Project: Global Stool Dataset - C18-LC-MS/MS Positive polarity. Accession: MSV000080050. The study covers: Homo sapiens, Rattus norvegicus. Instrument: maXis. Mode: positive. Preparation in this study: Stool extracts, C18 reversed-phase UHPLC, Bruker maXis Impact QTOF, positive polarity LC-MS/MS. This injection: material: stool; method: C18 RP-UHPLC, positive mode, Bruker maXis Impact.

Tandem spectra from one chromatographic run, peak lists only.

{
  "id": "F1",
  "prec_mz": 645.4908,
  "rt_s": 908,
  "ions": [[132.9878, 34], [208.1314, 38], [336.2650, 33], [347.1630, 34], [349.2162, 81], [349.3219, 37], [350.2351, 38], [351.2434, 35], [477.4554, 44], [532.4188, 38], [577.3933, 40], [579.2816, 34], [627.6386, 45], [635.2645, 39], [641.9201, 38], [643.4602, 119], [643.7470, 41], [645.4907, 999]]
}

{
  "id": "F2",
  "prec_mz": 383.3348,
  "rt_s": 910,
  "ions": [[186.1101, 55], [187.1188, 727], [188.1216, 118], [199.1187, 44], [200.1253, 67], [213.1337, 50], [368.3104, 104], [383.3346, 999]]
}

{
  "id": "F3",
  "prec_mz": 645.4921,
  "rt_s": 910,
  "ions": [[108.0511, 83], [151.9727, 77], [185.1538, 74], [262.8273, 77], [270.0952, 97], [318.1381, 82], [324.1903, 76], [343.0202, 95], [345.0295, 94], [351.2480, 131], [352.2482, 85], [389.2393, 85], [503.0686, 79], [591.6664, 77], [635.7860, 89], [642.4393, 83], [643.4747, 144], [645.4918, 999]]
}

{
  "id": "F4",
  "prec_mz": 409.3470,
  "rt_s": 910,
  "ions": [[145.1243, 95], [161.1038, 72], [174.1078, 76], [186.1120, 248], [187.1201, 471], [188.1233, 299], [200.1233, 72], [230.1644, 87], [254.0432, 75], [279.1967, 90], [311.0132, 71], [321.8039, 71], [338.0682, 95], [343.2167, 136], [373.2268, 77], [383.9553, 77], [407.4437, 90], [409.3481, 999]]
}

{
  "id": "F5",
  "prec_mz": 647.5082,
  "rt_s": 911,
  "ions": [[158.9590, 66], [173.0126, 52], [188.0838, 51], [222.9839, 54], [264.2602, 83], [342.2036, 63], [351.2458, 249], [351.2884, 52], [353.0174, 69], [367.0929, 53], [384.9455, 64], [402.3404, 54], [415.3379, 61], [417.6786, 55], [643.0292, 52], [644.9006, 58], [645.4899, 649], [647.5120, 999]]
}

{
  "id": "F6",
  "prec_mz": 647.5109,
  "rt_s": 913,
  "ions": [[187.0712, 53], [232.9717, 52], [264.2556, 58], [333.2397, 83], [351.2499, 73], [352.1628, 58], [357.2692, 59], [443.1230, 55], [443.3373, 60], [474.7801, 62], [502.8596, 61], [559.3257, 62], [579.3351, 61], [593.2202, 53], [637.7681, 54], [645.4937, 421], [645.6432, 52], [647.5082, 999]]
}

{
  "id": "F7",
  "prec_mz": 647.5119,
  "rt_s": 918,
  "ions": [[148.9571, 34], [164.1028, 37], [179.1798, 37], [232.9114, 35], [351.2502, 82], [353.2572, 48], [394.1776, 32], [409.2685, 46], [481.2040, 31], [506.3119, 37], [557.4901, 32], [571.3405, 35], [623.4386, 35], [641.3420, 47], [645.4069, 40], [645.4910, 157], [645.5978, 36], [647.5095, 999]]
}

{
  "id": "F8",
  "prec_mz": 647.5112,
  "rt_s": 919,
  "ions": [[164.9110, 38], [165.0846, 33], [240.2952, 43], [306.9890, 31], [321.2525, 35], [343.1244, 37], [351.2389, 88], [371.2377, 42], [482.2382, 36], [484.9790, 31], [509.2864, 31], [527.2188, 37], [575.3865, 43], [578.4995, 47], [615.5676, 32], [621.1332, 37], [645.4947, 184], [647.5114, 999]]
}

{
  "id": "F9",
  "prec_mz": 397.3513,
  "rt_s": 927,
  "ions": [[118.9894, 116], [125.0801, 72], [158.9899, 78], [170.9931, 77], [172.9822, 73], [173.0177, 116], [174.1119, 128], [174.9880, 97], [187.1185, 669], [197.0293, 78], [267.8540, 80], [274.1201, 111], [381.2943, 110], [382.3280, 146], [383.3477, 169], [394.3842, 118], [395.3287, 132], [397.3514, 999]]
}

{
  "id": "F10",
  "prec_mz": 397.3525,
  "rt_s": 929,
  "ions": [[136.9979, 34], [154.8369, 34], [172.0940, 36], [181.0238, 38], [187.1202, 441], [188.1234, 86], [213.1322, 37], [215.0606, 36], [284.2129, 35], [289.0792, 35], [311.1450, 34], [328.1089, 38], [380.3015, 35], [382.3269, 176], [383.3300, 39], [393.7097, 42], [395.0598, 38], [397.3513, 999]]
}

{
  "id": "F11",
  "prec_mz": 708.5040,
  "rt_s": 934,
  "ions": [[363.1760, 106], [384.1534, 76], [439.1972, 123], [440.1988, 95], [475.2992, 91], [495.2559, 451], [496.2626, 185], [497.2558, 83], [551.3213, 680], [551.9316, 75], [552.3285, 389], [607.3809, 999], [608.3846, 367], [648.4896, 81], [663.4470, 508], [664.3480, 75], [664.4501, 318], [665.4373, 83]]
}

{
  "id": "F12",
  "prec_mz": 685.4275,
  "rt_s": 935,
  "ions": [[200.1251, 24], [282.0295, 24], [323.2526, 24], [386.2720, 25], [445.1591, 23], [491.2749, 23], [550.6157, 26], [552.8522, 25], [606.2903, 23], [651.2263, 24], [656.8434, 23], [658.9747, 23], [665.2145, 32], [667.5287, 35], [680.8599, 23], [681.4150, 24], [683.7520, 26], [685.4249, 999]]
}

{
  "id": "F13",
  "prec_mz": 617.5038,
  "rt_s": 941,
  "ions": [[135.0049, 105], [153.0151, 99], [162.9094, 118], [164.9147, 184], [234.2803, 107], [281.9332, 103], [319.1315, 114], [321.2370, 628], [321.3903, 97], [322.2458, 206], [343.2254, 121], [344.2325, 118], [367.1528, 107], [397.9547, 237], [557.4805, 118], [576.3257, 112], [615.4922, 138], [617.5109, 999]]
}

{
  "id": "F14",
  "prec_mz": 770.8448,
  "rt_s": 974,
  "ions": [[121.9947, 42], [157.0970, 44], [158.9638, 279], [214.7474, 43], [226.9506, 999], [227.9599, 83], [270.9785, 43], [294.9362, 121], [358.9062, 43], [362.9231, 330], [363.9337, 72], [389.8175, 42], [429.0911, 42], [430.9119, 101], [482.4179, 45], [488.2741, 64], [524.7034, 43], [736.3965, 50]]
}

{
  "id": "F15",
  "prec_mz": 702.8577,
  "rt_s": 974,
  "ions": [[158.9642, 512], [159.9677, 52], [163.0749, 49], [185.1644, 49], [226.9506, 999], [227.9500, 126], [228.9526, 69], [230.1374, 59], [242.9178, 61], [294.9345, 114], [323.0540, 57], [362.9231, 158], [393.9097, 64], [419.2577, 65], [430.9069, 125], [461.7661, 56], [537.8616, 52], [670.3985, 65]]
}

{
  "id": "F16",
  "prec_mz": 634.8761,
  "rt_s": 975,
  "ions": [[90.9799, 76], [106.9500, 68], [125.0922, 66], [135.0053, 76], [158.9632, 650], [158.9987, 62], [177.1124, 109], [226.9494, 999], [228.9539, 86], [260.8817, 64], [262.2640, 84], [280.8804, 66], [323.1970, 66], [362.9303, 105], [366.9644, 75], [375.1834, 63], [454.7621, 68], [587.0095, 79]]
}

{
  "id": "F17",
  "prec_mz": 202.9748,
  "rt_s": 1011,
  "ions": [[96.9373, 184], [100.9293, 254], [113.9657, 318], [114.9614, 258], [115.9776, 579], [116.9739, 204], [128.9435, 216], [131.9746, 999], [133.9708, 184], [137.9601, 130], [141.1153, 128], [141.9685, 350], [144.9186, 126], [145.9321, 146], [149.9819, 216], [155.9760, 240], [159.9669, 226], [186.8894, 158]]
}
